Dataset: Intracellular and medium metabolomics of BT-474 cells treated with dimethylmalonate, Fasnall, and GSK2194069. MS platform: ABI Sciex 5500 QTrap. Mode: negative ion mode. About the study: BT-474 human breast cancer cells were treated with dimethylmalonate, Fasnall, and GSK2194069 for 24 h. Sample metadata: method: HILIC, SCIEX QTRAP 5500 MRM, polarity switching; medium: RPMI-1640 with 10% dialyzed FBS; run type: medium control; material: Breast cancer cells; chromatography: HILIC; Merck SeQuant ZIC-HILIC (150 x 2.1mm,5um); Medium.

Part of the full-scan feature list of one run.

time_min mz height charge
1.26 78.960 2.7e2 -
1.34 269.249 1.7e4 -
1.34 227.202 1.4e4 -
1.36 255.230 2.6e5 -
1.36 253.217 2.9e4 -
1.47 143.108 5.6e4 -
1.74 93.035 7.4e5 -
1.74 195.045 6.4e5 -
2.51 88.052 1.8e4 -
2.66 73.030 5.2e4 -
3.05 44.998 2.1e6 -
3.14 87.009 1.3e3 -
3.41 59.014 7.1e5 -
3.76 147.045 6.8e5 -
3.87 78.960 2.1e2 -
4.35 78.960 2.1e2 -
5.07 120.012 2.7e4 -
5.37 78.960 4.0e2 -
5.49 88.040 1.2e4 -
5.75 99.009 3.3e3 -
5.79 120.012 1.5e4 -
5.82 78.960 1.7e2 -
6.03 120.012 1.5e4 -
6.25 88.040 1.2e4 -
6.32 102.056 1.6e6 -
6.32 128.035 5.4e5 -
6.39 79.957 1.5e4 -
6.53 88.040 1.3e6 -
6.55 88.040 1.0e6 -
6.55 115.004 3.0e5 -
6.70 87.009 4.0e3 -
6.83 73.033 2.1e4 -
6.85 99.009 3.3e3 -
7.01 120.012 1.3e5 -
7.14 120.012 1.4e6 -
7.14 74.007 3.5e5 -
7.32 78.960 8.3e2 -
7.35 71.014 1.8e4 -
7.35 71.014 7.1e3 -
7.41 120.012 1.7e5 -
7.41 115.004 3.5e4 -
7.52 120.012 6.5e4 -
7.57 120.012 5.6e4 -
7.68 120.012 4.1e4 -
7.76 120.012 3.2e4 -
7.82 173.009 2.4e3 -
8.51 111.009 2.6e4 -
8.51 173.009 3.0e3 -
12.97 131.083 2.9e6 -
12.97 156.078 1.8e5 -
